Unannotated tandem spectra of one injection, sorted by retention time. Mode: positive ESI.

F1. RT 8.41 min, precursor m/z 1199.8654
415.283 : 1000;
416.285 : 269;
417.288 : 33;
433.292 : 131;
434.294 : 31;
435.301 : 12;
807.575 : 127;
808.580 : 79;
809.582 : 26

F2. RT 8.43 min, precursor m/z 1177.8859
229.191 : 27;
339.270 : 87;
340.269 : 47;
357.279 : 1000;
358.282 : 316;
359.285 : 42;
375.288 : 201;
376.296 : 70;
393.301 : 32;
767.574 : 30;
768.577 : 24;
785.593 : 112;
786.591 : 52;
787.599 : 26

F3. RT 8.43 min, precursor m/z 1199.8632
129.100 : 19;
136.076 : 16;
413.262 : 77;
414.264 : 23;
415.282 : 1000;
416.285 : 269;
417.288 : 43;
433.291 : 152;
434.290 : 38;
435.299 : 16;
807.569 : 131;
808.578 : 71;
809.571 : 23;
810.565 : 14

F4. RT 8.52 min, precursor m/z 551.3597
126.095 : 44;
136.111 : 374;
180.010 : 45;
180.101 : 1000;
181.107 : 55;
182.107 : 63;
237.100 : 57;
241.129 : 51;
259.179 : 307;
260.182 : 53;
299.174 : 51;
425.257 : 46;
426.271 : 90;
549.337 : 52

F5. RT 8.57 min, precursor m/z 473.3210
125.099 : 89;
149.094 : 75;
149.142 : 56;
161.133 : 102;
175.150 : 71;
177.161 : 79;
187.154 : 81;
191.104 : 89;
201.163 : 63;
220.022 : 58;
308.111 : 57;
415.283 : 72;
471.307 : 82;
473.324 : 1000

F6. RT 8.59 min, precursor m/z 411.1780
84.956 : 82;
93.030 : 83;
147.113 : 97;
149.094 : 151;
150.054 : 96;
187.145 : 115;
216.075 : 1000;
234.099 : 83;
241.198 : 121;
266.141 : 98;
358.277 : 84;
395.294 : 130;
397.299 : 88;
411.178 : 235

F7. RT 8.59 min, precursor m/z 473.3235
121.100 : 144;
140.103 : 113;
162.093 : 131;
163.087 : 103;
165.087 : 104;
175.115 : 104;
253.146 : 188;
255.213 : 140;
294.142 : 100;
394.307 : 101;
395.305 : 100;
412.320 : 126;
471.295 : 295;
473.324 : 1000

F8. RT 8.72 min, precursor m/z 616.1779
151.069 : 107;
180.102 : 114;
252.222 : 125;
291.116 : 135;
300.139 : 116;
329.209 : 162;
367.125 : 110;
373.230 : 143;
498.151 : 149;
557.171 : 513;
558.165 : 358;
559.166 : 143;
614.183 : 125;
616.178 : 1000

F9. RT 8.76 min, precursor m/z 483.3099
97.037 : 103;
119.091 : 126;
121.095 : 93;
162.139 : 90;
165.091 : 126;
213.001 : 87;
247.984 : 92;
305.127 : 139;
333.173 : 89;
333.244 : 239;
336.208 : 92;
373.227 : 120;
421.337 : 95;
483.308 : 1000

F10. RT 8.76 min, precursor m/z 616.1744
141.076 : 84;
163.148 : 88;
293.097 : 101;
315.238 : 82;
329.211 : 88;
373.234 : 136;
378.122 : 92;
543.126 : 164;
555.166 : 122;
557.166 : 511;
558.168 : 193;
579.287 : 88;
600.397 : 90;
616.177 : 1000

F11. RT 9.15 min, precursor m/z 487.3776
98.974 : 94;
117.072 : 92;
192.109 : 104;
193.193 : 100;
194.080 : 94;
202.088 : 94;
213.101 : 97;
245.075 : 121;
285.164 : 101;
328.155 : 100;
337.697 : 111;
349.228 : 165;
410.888 : 99;
487.378 : 1000

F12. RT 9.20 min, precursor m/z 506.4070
53.919 : 25;
104.107 : 660;
105.111 : 52;
119.085 : 23;
132.102 : 273;
132.167 : 23;
137.105 : 26;
145.020 : 24;
179.068 : 44;
187.149 : 23;
371.223 : 23;
374.135 : 24;
462.407 : 34;
506.406 : 1000

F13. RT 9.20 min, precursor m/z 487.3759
156.999 : 98;
200.137 : 95;
217.931 : 91;
232.959 : 94;
261.186 : 123;
266.170 : 90;
273.974 : 124;
297.914 : 99;
311.191 : 89;
347.168 : 103;
348.417 : 111;
349.184 : 107;
421.043 : 95;
487.377 : 1000

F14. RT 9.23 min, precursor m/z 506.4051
104.108 : 905;
105.068 : 65;
122.106 : 50;
132.102 : 214;
165.091 : 68;
177.136 : 56;
189.167 : 53;
331.224 : 64;
353.200 : 50;
366.375 : 50;
370.090 : 50;
430.724 : 52;
504.365 : 70;
506.406 : 1000

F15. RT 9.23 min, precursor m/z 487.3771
105.066 : 96;
112.930 : 121;
127.120 : 113;
202.046 : 114;
219.957 : 97;
249.728 : 96;
293.168 : 99;
345.187 : 107;
393.165 : 146;
394.190 : 102;
417.141 : 99;
417.185 : 113;
471.454 : 127;
487.375 : 1000

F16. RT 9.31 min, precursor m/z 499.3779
120.087 : 149;
121.067 : 156;
151.032 : 131;
174.886 : 143;
233.105 : 161;
317.193 : 127;
326.030 : 160;
337.273 : 161;
359.178 : 127;
415.320 : 174;
469.370 : 158;
497.327 : 160;
497.366 : 334;
499.375 : 1000

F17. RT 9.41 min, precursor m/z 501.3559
120.089 : 31;
153.090 : 29;
184.002 : 35;
212.860 : 30;
252.158 : 30;
264.263 : 47;
283.127 : 33;
302.972 : 29;
306.250 : 35;
329.199 : 31;
365.245 : 30;
459.271 : 29;
499.348 : 62;
501.356 : 1000

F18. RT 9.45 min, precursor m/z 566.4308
199.182 : 649;
200.186 : 150;
227.174 : 1000;
228.180 : 173;
293.211 : 100;
295.232 : 118;
321.719 : 101;
322.261 : 110;
340.257 : 568;
341.262 : 217;
424.468 : 105;
425.341 : 103;
435.390 : 99;
453.336 : 143

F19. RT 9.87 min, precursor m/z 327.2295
93.114 : 81;
105.071 : 62;
119.087 : 81;
137.126 : 62;
145.065 : 63;
155.084 : 63;
160.120 : 66;
171.061 : 60;
172.985 : 65;
177.190 : 65;
203.082 : 68;
221.043 : 57;
325.211 : 101;
327.229 : 1000

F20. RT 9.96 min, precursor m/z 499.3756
239.132 : 238;
257.141 : 391;
258.142 : 168;
275.152 : 461;
276.150 : 219;
293.161 : 154;
301.145 : 147;
356.166 : 172;
455.317 : 163;
456.322 : 156;
469.372 : 214;
470.355 : 250;
497.361 : 308;
499.369 : 1000

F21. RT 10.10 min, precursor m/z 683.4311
171.033 : 854;
244.161 : 787;
257.097 : 910;
291.241 : 764;
298.165 : 730;
320.216 : 730;
337.202 : 730;
347.079 : 820;
377.360 : 730;
388.226 : 787;
451.254 : 1000;
462.121 : 888;
574.284 : 809;
675.094 : 730

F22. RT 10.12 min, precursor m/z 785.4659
110.007 : 106;
110.074 : 139;
129.106 : 100;
175.125 : 100;
176.876 : 106;
213.081 : 103;
332.113 : 112;
411.085 : 149;
417.486 : 107;
507.711 : 104;
546.723 : 116;
570.570 : 110;
722.655 : 112;
785.468 : 1000

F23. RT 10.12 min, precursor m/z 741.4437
129.114 : 60;
141.105 : 61;
182.125 : 57;
185.048 : 59;
229.125 : 56;
301.134 : 64;
319.225 : 77;
341.172 : 64;
417.908 : 59;
455.310 : 83;
466.194 : 60;
555.811 : 61;
703.494 : 59;
741.440 : 1000

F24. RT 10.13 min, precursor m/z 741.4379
197.131 : 58;
230.153 : 63;
247.209 : 77;
254.183 : 56;
294.023 : 56;
301.140 : 74;
359.133 : 56;
451.273 : 80;
511.318 : 63;
512.330 : 59;
531.947 : 64;
567.279 : 61;
683.433 : 71;
741.443 : 1000

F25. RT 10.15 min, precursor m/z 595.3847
132.090 : 91;
245.250 : 91;
277.165 : 116;
279.231 : 93;
301.139 : 468;
319.225 : 646;
320.231 : 165;
345.176 : 100;
353.206 : 109;
369.051 : 93;
437.965 : 91;
546.249 : 93;
563.352 : 111;
595.384 : 1000

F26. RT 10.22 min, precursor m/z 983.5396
315.238 : 33;
352.234 : 32;
355.178 : 45;
377.225 : 34;
397.245 : 34;
417.173 : 37;
455.755 : 34;
495.216 : 32;
540.295 : 62;
718.551 : 34;
744.289 : 35;
780.339 : 33;
862.854 : 32;
983.541 : 1000

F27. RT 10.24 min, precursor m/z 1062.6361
129.098 : 21;
130.087 : 20;
180.108 : 24;
244.102 : 19;
477.198 : 25;
503.459 : 21;
528.207 : 22;
571.329 : 20;
998.123 : 19;
1045.713 : 20;
1059.721 : 24;
1060.677 : 23;
1061.124 : 21;
1062.635 : 1000

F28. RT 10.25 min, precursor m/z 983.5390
120.080 : 47;
235.127 : 43;
289.114 : 53;
402.828 : 36;
473.202 : 36;
539.786 : 40;
558.342 : 36;
611.320 : 36;
655.353 : 35;
662.679 : 37;
748.530 : 43;
874.988 : 36;
948.552 : 35;
983.539 : 1000

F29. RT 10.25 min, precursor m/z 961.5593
120.078 : 348;
183.144 : 381;
211.142 : 448;
245.131 : 523;
358.211 : 1000;
392.194 : 385;
443.308 : 388;
471.293 : 538;
602.339 : 682;
604.354 : 528;
715.431 : 622;
749.402 : 500;
814.483 : 505;
961.562 : 797

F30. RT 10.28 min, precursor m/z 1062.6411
136.071 : 93;
240.128 : 73;
246.094 : 77;
288.061 : 76;
302.139 : 74;
345.130 : 75;
396.138 : 75;
433.314 : 77;
435.157 : 73;
555.753 : 77;
695.549 : 97;
772.385 : 87;
881.793 : 78;
1062.635 : 1000

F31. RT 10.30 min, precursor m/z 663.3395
97.995 : 140;
167.976 : 124;
213.932 : 135;
332.224 : 185;
335.269 : 154;
337.271 : 248;
342.197 : 133;
351.248 : 376;
355.205 : 129;
361.204 : 142;
462.245 : 140;
467.917 : 138;
525.301 : 143;
663.335 : 1000

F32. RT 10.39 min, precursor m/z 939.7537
339.221 : 213;
340.223 : 47;
341.223 : 12;
345.238 : 16;
357.232 : 361;
358.234 : 106;
375.242 : 194;
376.246 : 39;
639.267 : 10;
639.489 : 1000;
640.493 : 407;
641.493 : 116;
642.492 : 30;
643.476 : 14

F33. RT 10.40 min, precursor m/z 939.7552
339.220 : 183;
340.222 : 40;
343.224 : 24;
345.233 : 22;
355.217 : 21;
357.233 : 382;
358.234 : 87;
375.243 : 182;
376.246 : 44;
637.473 : 50;
639.490 : 1000;
640.490 : 356;
641.492 : 103;
643.467 : 36

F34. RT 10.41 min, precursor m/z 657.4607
185.009 : 243;
189.005 : 197;
271.082 : 241;
299.111 : 446;
327.230 : 346;
336.176 : 365;
337.180 : 648;
338.181 : 244;
339.184 : 411;
341.175 : 263;
354.188 : 223;
355.194 : 1000;
356.195 : 235;
357.194 : 254

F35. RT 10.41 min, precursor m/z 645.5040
247.238 : 44;
321.246 : 52;
323.254 : 66;
327.226 : 58;
339.222 : 46;
343.224 : 217;
344.224 : 63;
345.178 : 53;
345.237 : 1000;
346.240 : 212;
351.238 : 73;
359.236 : 45;
362.230 : 57;
628.441 : 59

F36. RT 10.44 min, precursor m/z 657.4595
103.040 : 342;
199.026 : 251;
271.085 : 415;
285.101 : 228;
299.114 : 275;
327.228 : 789;
336.179 : 645;
337.185 : 1000;
339.184 : 363;
354.188 : 276;
355.193 : 818;
356.201 : 391;
357.194 : 228;
374.189 : 239

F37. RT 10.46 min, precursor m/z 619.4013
315.232 : 34;
319.181 : 33;
319.224 : 47;
321.235 : 117;
323.258 : 314;
324.264 : 32;
327.236 : 67;
413.974 : 34;
455.991 : 32;
477.991 : 78;
540.001 : 58;
561.402 : 65;
617.175 : 35;
619.406 : 1000

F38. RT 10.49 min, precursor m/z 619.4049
321.235 : 162;
322.236 : 97;
323.254 : 206;
327.229 : 95;
331.215 : 121;
375.202 : 117;
413.966 : 88;
415.981 : 118;
455.992 : 108;
475.990 : 86;
477.990 : 184;
539.998 : 184;
557.143 : 85;
619.407 : 1000

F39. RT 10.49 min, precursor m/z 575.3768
93.069 : 31;
163.211 : 42;
260.134 : 31;
327.226 : 43;
339.223 : 34;
358.959 : 32;
377.156 : 55;
389.171 : 52;
507.254 : 32;
517.373 : 123;
518.378 : 46;
519.386 : 35;
528.468 : 33;
575.379 : 1000

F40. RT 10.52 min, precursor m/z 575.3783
116.070 : 45;
171.121 : 49;
183.146 : 51;
190.182 : 45;
256.008 : 47;
271.102 : 44;
284.087 : 53;
311.245 : 47;
406.047 : 52;
491.278 : 44;
517.373 : 137;
518.377 : 44;
557.399 : 44;
575.375 : 1000

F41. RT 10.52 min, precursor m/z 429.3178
151.078 : 123;
165.091 : 480;
166.093 : 85;
174.904 : 68;
175.081 : 78;
180.114 : 78;
254.198 : 65;
287.235 : 67;
312.305 : 64;
327.238 : 80;
340.217 : 72;
364.190 : 64;
369.180 : 62;
429.322 : 1000

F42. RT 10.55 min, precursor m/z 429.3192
137.097 : 91;
137.142 : 69;
138.847 : 71;
165.091 : 1000;
166.093 : 191;
205.120 : 108;
231.154 : 73;
313.211 : 133;
328.261 : 89;
357.247 : 95;
371.187 : 75;
373.182 : 91;
427.324 : 71;
429.319 : 587

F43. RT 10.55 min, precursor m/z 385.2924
98.978 : 77;
113.055 : 72;
120.080 : 101;
122.108 : 69;
167.107 : 86;
190.012 : 73;
257.231 : 114;
276.054 : 71;
286.262 : 84;
321.060 : 70;
327.230 : 183;
328.232 : 80;
339.227 : 101;
385.293 : 1000

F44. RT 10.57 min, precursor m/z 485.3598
124.044 : 67;
135.120 : 71;
177.161 : 62;
186.065 : 74;
209.941 : 69;
229.166 : 69;
247.968 : 64;
251.035 : 62;
321.274 : 292;
322.276 : 67;
411.971 : 64;
435.045 : 70;
483.383 : 92;
485.357 : 1000

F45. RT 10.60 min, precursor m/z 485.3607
147.124 : 106;
180.070 : 143;
203.119 : 110;
247.083 : 133;
319.227 : 110;
321.210 : 142;
321.275 : 302;
322.221 : 115;
339.202 : 113;
361.210 : 108;
376.212 : 152;
429.370 : 137;
483.364 : 125;
485.364 : 1000

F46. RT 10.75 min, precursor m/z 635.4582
321.239 : 338;
322.241 : 134;
327.232 : 184;
328.234 : 156;
329.236 : 115;
337.206 : 565;
341.210 : 138;
355.218 : 1000;
356.218 : 247;
357.215 : 131;
373.224 : 604;
374.233 : 140;
633.419 : 106;
635.454 : 305

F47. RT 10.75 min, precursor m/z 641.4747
187.032 : 74;
243.141 : 57;
321.241 : 183;
327.232 : 159;
341.207 : 64;
343.221 : 1000;
344.223 : 263;
345.233 : 66;
346.195 : 61;
355.215 : 100;
356.217 : 59;
375.174 : 63;
377.209 : 66;
639.427 : 70

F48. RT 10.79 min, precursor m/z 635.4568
116.846 : 148;
321.240 : 610;
327.226 : 207;
328.232 : 247;
335.235 : 149;
337.205 : 499;
337.277 : 114;
338.210 : 129;
354.994 : 115;
355.214 : 1000;
356.223 : 280;
373.231 : 745;
374.225 : 170;
635.452 : 331

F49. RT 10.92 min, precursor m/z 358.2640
96.996 : 144;
98.977 : 530;
107.087 : 163;
134.103 : 257;
168.122 : 299;
179.107 : 150;
180.114 : 163;
182.131 : 163;
189.123 : 221;
189.163 : 146;
198.126 : 1000;
207.083 : 148;
207.135 : 161;
321.279 : 188

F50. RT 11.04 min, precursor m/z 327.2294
46.043 : 129;
93.074 : 116;
123.114 : 129;
133.100 : 109;
145.116 : 138;
181.140 : 115;
219.053 : 129;
226.888 : 116;
229.077 : 129;
249.084 : 113;
270.161 : 111;
285.110 : 109;
325.221 : 213;
327.231 : 1000

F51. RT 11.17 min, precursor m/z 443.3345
165.087 : 111;
188.012 : 71;
191.102 : 78;
205.122 : 79;
249.898 : 88;
267.167 : 73;
268.967 : 75;
286.997 : 75;
292.883 : 72;
297.233 : 80;
305.184 : 75;
341.178 : 192;
342.188 : 150;
443.334 : 1000

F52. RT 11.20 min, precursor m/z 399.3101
117.072 : 116;
138.896 : 103;
143.005 : 100;
151.999 : 99;
155.083 : 103;
161.136 : 104;
182.000 : 100;
183.998 : 106;
193.915 : 99;
226.016 : 101;
247.084 : 109;
318.155 : 129;
357.237 : 103;
399.308 : 1000

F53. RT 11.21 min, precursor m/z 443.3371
93.075 : 119;
95.051 : 115;
107.046 : 119;
117.992 : 119;
126.016 : 126;
135.023 : 135;
141.074 : 180;
160.033 : 117;
165.090 : 126;
315.034 : 114;
317.190 : 143;
341.180 : 115;
364.111 : 138;
443.339 : 1000

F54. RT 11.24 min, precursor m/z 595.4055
166.086 : 66;
169.058 : 74;
227.096 : 71;
288.920 : 72;
291.235 : 142;
317.182 : 1000;
318.186 : 172;
321.165 : 81;
335.191 : 980;
336.199 : 248;
345.178 : 95;
470.260 : 72;
499.175 : 70;
574.766 : 72

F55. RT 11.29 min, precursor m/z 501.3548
107.062 : 42;
170.003 : 39;
184.887 : 38;
187.002 : 39;
227.135 : 39;
251.011 : 38;
273.177 : 167;
291.079 : 55;
317.176 : 46;
359.163 : 42;
442.056 : 48;
498.353 : 38;
499.360 : 87;
501.358 : 1000

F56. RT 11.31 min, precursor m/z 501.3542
145.032 : 69;
182.107 : 69;
186.109 : 70;
191.108 : 70;
195.072 : 70;
265.083 : 75;
269.153 : 106;
285.907 : 71;
301.207 : 94;
321.267 : 81;
367.110 : 92;
393.075 : 74;
499.341 : 99;
501.354 : 1000

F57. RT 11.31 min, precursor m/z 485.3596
77.935 : 157;
109.108 : 133;
139.074 : 143;
152.983 : 139;
170.999 : 151;
187.144 : 137;
265.033 : 137;
272.089 : 135;
321.277 : 206;
339.698 : 147;
421.839 : 137;
482.364 : 141;
483.356 : 163;
485.360 : 1000

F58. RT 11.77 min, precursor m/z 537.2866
170.997 : 65;
421.242 : 60;
436.251 : 57;
437.271 : 177;
438.275 : 83;
463.250 : 60;
489.382 : 60;
508.257 : 63;
509.295 : 484;
510.297 : 182;
522.258 : 66;
523.252 : 62;
535.271 : 114;
537.290 : 1000

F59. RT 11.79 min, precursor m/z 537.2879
196.977 : 81;
267.151 : 104;
309.009 : 77;
363.223 : 84;
422.253 : 156;
423.251 : 104;
437.275 : 95;
438.278 : 156;
449.245 : 130;
463.243 : 109;
509.296 : 325;
510.289 : 136;
535.315 : 89;
537.286 : 1000

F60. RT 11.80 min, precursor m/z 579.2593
111.121 : 42;
240.085 : 42;
368.307 : 42;
428.178 : 42;
434.259 : 50;
435.286 : 54;
462.254 : 70;
488.208 : 43;
506.241 : 50;
507.284 : 47;
535.271 : 1000;
536.275 : 445;
537.286 : 268;
538.284 : 72

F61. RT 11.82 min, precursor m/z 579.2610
240.026 : 58;
292.158 : 63;
303.980 : 60;
354.163 : 64;
447.224 : 58;
463.243 : 89;
501.378 : 73;
507.257 : 58;
508.245 : 90;
535.272 : 1000;
536.279 : 343;
537.287 : 648;
538.291 : 219;
539.287 : 87

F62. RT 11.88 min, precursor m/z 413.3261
119.087 : 139;
208.037 : 113;
212.018 : 100;
216.031 : 104;
218.957 : 102;
227.054 : 203;
240.064 : 113;
281.234 : 109;
315.779 : 104;
323.108 : 100;
324.185 : 122;
373.179 : 112;
391.198 : 107;
413.325 : 1000

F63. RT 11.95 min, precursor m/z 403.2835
100.076 : 62;
133.071 : 82;
174.997 : 80;
199.016 : 68;
208.048 : 65;
223.099 : 69;
264.096 : 76;
276.315 : 64;
282.812 : 64;
319.188 : 98;
321.092 : 65;
327.151 : 70;
337.204 : 129;
403.282 : 1000

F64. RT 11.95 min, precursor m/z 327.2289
119.091 : 520;
145.066 : 480;
147.028 : 496;
147.077 : 568;
152.003 : 528;
159.844 : 456;
193.094 : 480;
243.091 : 544;
244.003 : 496;
244.882 : 504;
262.238 : 456;
280.993 : 472;
325.206 : 1000;
325.271 : 920

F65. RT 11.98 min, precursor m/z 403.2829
133.067 : 172;
168.036 : 119;
184.078 : 99;
186.112 : 101;
246.113 : 95;
257.030 : 91;
283.103 : 88;
305.809 : 122;
327.232 : 111;
337.198 : 136;
342.109 : 94;
343.261 : 132;
378.311 : 94;
403.281 : 1000

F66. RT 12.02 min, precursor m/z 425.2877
105.074 : 119;
107.087 : 166;
120.083 : 188;
131.086 : 121;
137.026 : 108;
187.008 : 139;
189.001 : 134;
190.021 : 183;
193.011 : 117;
223.098 : 113;
278.324 : 121;
302.139 : 109;
324.338 : 109;
425.289 : 1000

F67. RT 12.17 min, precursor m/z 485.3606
131.978 : 91;
134.931 : 73;
138.133 : 64;
147.875 : 65;
187.005 : 65;
189.925 : 65;
218.906 : 71;
238.026 : 66;
271.080 : 63;
302.924 : 62;
347.116 : 63;
375.012 : 68;
400.761 : 80;
485.361 : 1000

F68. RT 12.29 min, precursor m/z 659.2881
231.896 : 45;
267.121 : 44;
336.405 : 47;
394.080 : 53;
412.728 : 40;
431.145 : 44;
527.211 : 47;
528.158 : 41;
561.062 : 40;
582.276 : 48;
583.256 : 70;
584.245 : 41;
639.331 : 61;
659.287 : 1000

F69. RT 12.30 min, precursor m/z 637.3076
147.117 : 96;
227.048 : 47;
239.049 : 73;
295.107 : 57;
337.023 : 423;
393.087 : 463;
394.092 : 100;
469.118 : 109;
525.183 : 402;
526.185 : 165;
581.244 : 1000;
582.248 : 371;
583.250 : 129;
637.307 : 304

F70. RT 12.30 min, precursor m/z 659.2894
193.061 : 47;
214.057 : 48;
230.880 : 51;
258.102 : 50;
283.174 : 48;
303.243 : 53;
368.707 : 55;
381.299 : 80;
412.917 : 54;
458.544 : 47;
514.731 : 53;
616.176 : 81;
639.322 : 56;
659.289 : 1000

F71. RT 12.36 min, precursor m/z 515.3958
132.990 : 112;
133.984 : 120;
167.061 : 120;
221.071 : 135;
246.878 : 131;
278.776 : 117;
281.194 : 115;
326.020 : 139;
420.066 : 119;
463.740 : 113;
499.163 : 113;
513.330 : 113;
513.380 : 146;
515.395 : 1000

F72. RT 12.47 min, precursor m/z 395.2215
130.999 : 424;
158.995 : 607;
160.989 : 289;
167.037 : 324;
169.051 : 293;
170.996 : 535;
173.010 : 892;
174.991 : 913;
176.985 : 424;
181.055 : 416;
185.008 : 404;
189.007 : 1000;
199.025 : 366;
313.169 : 323

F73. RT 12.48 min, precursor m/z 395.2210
130.999 : 258;
158.995 : 484;
170.995 : 521;
173.010 : 445;
174.990 : 842;
176.986 : 344;
184.985 : 388;
185.005 : 306;
189.005 : 1000;
190.999 : 420;
199.002 : 304;
199.028 : 328;
213.040 : 259;
313.167 : 294

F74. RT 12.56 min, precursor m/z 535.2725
124.075 : 49;
132.998 : 54;
284.966 : 88;
284.988 : 71;
294.954 : 61;
312.165 : 118;
344.950 : 78;
434.216 : 55;
461.239 : 61;
463.245 : 68;
506.244 : 68;
507.281 : 82;
508.274 : 131;
535.273 : 1000

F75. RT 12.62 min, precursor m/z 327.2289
117.072 : 110;
149.141 : 114;
165.117 : 167;
206.197 : 110;
215.894 : 167;
233.913 : 124;
243.885 : 150;
245.035 : 117;
253.911 : 172;
265.257 : 110;
284.297 : 174;
286.351 : 127;
288.183 : 110;
327.230 : 1000

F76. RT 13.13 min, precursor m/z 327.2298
97.030 : 99;
115.915 : 101;
139.997 : 105;
202.860 : 120;
208.874 : 107;
210.885 : 130;
220.877 : 111;
230.867 : 126;
235.885 : 115;
240.874 : 130;
243.888 : 142;
325.212 : 164;
325.221 : 127;
327.229 : 1000

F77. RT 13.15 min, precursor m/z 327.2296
111.081 : 126;
115.963 : 161;
133.103 : 168;
148.086 : 260;
192.873 : 177;
194.862 : 157;
210.882 : 187;
215.881 : 170;
230.866 : 154;
233.902 : 239;
238.878 : 196;
243.880 : 175;
325.221 : 147;
327.228 : 1000

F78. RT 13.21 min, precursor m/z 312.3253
94.951 : 103;
98.955 : 119;
116.109 : 313;
128.135 : 114;
135.113 : 174;
148.085 : 119;
168.864 : 100;
174.988 : 102;
214.869 : 102;
245.078 : 116;
254.078 : 97;
256.072 : 180;
310.310 : 287;
312.325 : 1000

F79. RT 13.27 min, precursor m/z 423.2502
116.971 : 471;
157.016 : 529;
158.994 : 957;
167.035 : 515;
170.997 : 836;
173.010 : 909;
174.991 : 1000;
184.986 : 638;
185.010 : 767;
189.004 : 889;
199.002 : 487;
199.025 : 491;
223.100 : 466;
341.200 : 466

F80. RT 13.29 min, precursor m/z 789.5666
185.077 : 34;
251.140 : 31;
258.981 : 34;
337.163 : 32;
357.268 : 36;
362.167 : 34;
397.267 : 54;
398.277 : 36;
415.284 : 67;
486.045 : 32;
618.424 : 32;
715.592 : 34;
786.593 : 42;
789.566 : 1000

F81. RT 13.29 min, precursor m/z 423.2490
130.999 : 451;
157.018 : 326;
158.997 : 549;
170.996 : 867;
173.008 : 447;
174.990 : 1000;
177.006 : 537;
181.051 : 367;
185.006 : 379;
187.027 : 435;
189.005 : 591;
195.068 : 314;
199.022 : 381;
359.209 : 396

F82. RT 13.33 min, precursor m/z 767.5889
117.095 : 148;
138.075 : 154;
186.128 : 144;
230.982 : 187;
239.128 : 146;
315.874 : 167;
329.242 : 156;
340.277 : 230;
357.281 : 1000;
358.276 : 197;
422.790 : 140;
524.336 : 167;
661.237 : 187;
759.080 : 140

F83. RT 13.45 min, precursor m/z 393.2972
121.029 : 36;
146.990 : 40;
149.023 : 1000;
150.027 : 271;
158.996 : 48;
167.035 : 61;
170.998 : 52;
173.008 : 37;
177.006 : 36;
184.989 : 40;
228.040 : 46;
327.081 : 41;
349.236 : 38;
393.300 : 184

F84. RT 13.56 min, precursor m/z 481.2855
134.977 : 98;
149.023 : 81;
196.085 : 95;
216.919 : 80;
275.126 : 80;
300.166 : 86;
344.244 : 84;
364.042 : 98;
422.359 : 83;
435.286 : 84;
440.318 : 95;
450.230 : 101;
462.435 : 108;
481.283 : 1000

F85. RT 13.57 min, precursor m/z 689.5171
138.059 : 77;
151.095 : 85;
191.897 : 78;
204.073 : 84;
215.137 : 84;
243.903 : 85;
247.118 : 84;
269.263 : 105;
297.832 : 76;
343.205 : 80;
377.198 : 74;
687.144 : 84;
687.455 : 89;
689.516 : 1000

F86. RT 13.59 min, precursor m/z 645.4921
115.969 : 51;
133.085 : 51;
157.039 : 38;
157.124 : 44;
317.072 : 43;
342.819 : 40;
357.886 : 39;
389.257 : 44;
445.141 : 37;
497.341 : 42;
507.106 : 42;
641.941 : 41;
643.439 : 73;
645.494 : 1000

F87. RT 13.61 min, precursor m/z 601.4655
111.119 : 38;
176.029 : 35;
233.117 : 33;
244.997 : 42;
327.231 : 41;
425.131 : 43;
425.369 : 33;
433.388 : 39;
440.423 : 33;
469.354 : 33;
519.395 : 34;
535.919 : 33;
599.415 : 46;
601.465 : 1000

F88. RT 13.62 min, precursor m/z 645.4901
124.086 : 184;
184.888 : 122;
185.126 : 111;
254.255 : 98;
293.832 : 113;
297.948 : 119;
343.201 : 103;
360.154 : 103;
385.290 : 101;
475.393 : 104;
545.361 : 113;
567.127 : 114;
642.641 : 109;
645.491 : 1000

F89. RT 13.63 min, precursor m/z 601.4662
215.134 : 36;
218.159 : 41;
236.892 : 43;
254.928 : 37;
265.133 : 42;
285.137 : 43;
286.111 : 46;
301.897 : 35;
378.368 : 36;
390.351 : 41;
463.190 : 38;
554.801 : 36;
598.858 : 36;
601.464 : 1000

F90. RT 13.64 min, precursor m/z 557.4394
107.969 : 25;
140.904 : 25;
184.894 : 28;
190.124 : 24;
258.949 : 24;
264.968 : 29;
321.252 : 23;
353.007 : 23;
424.332 : 25;
427.988 : 23;
459.058 : 23;
555.315 : 23;
555.377 : 36;
557.439 : 1000

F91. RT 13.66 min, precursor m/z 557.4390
127.046 : 24;
151.093 : 22;
156.049 : 23;
220.862 : 22;
284.819 : 19;
301.172 : 21;
302.149 : 19;
308.998 : 24;
339.240 : 22;
387.913 : 20;
443.398 : 27;
540.258 : 23;
552.842 : 22;
557.440 : 1000

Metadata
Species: Homo sapiens
MS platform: maXis
Study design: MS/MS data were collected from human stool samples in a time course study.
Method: maXis instrument, MS/MS
Material: stool
Study: Human Stool Study from Human Stool
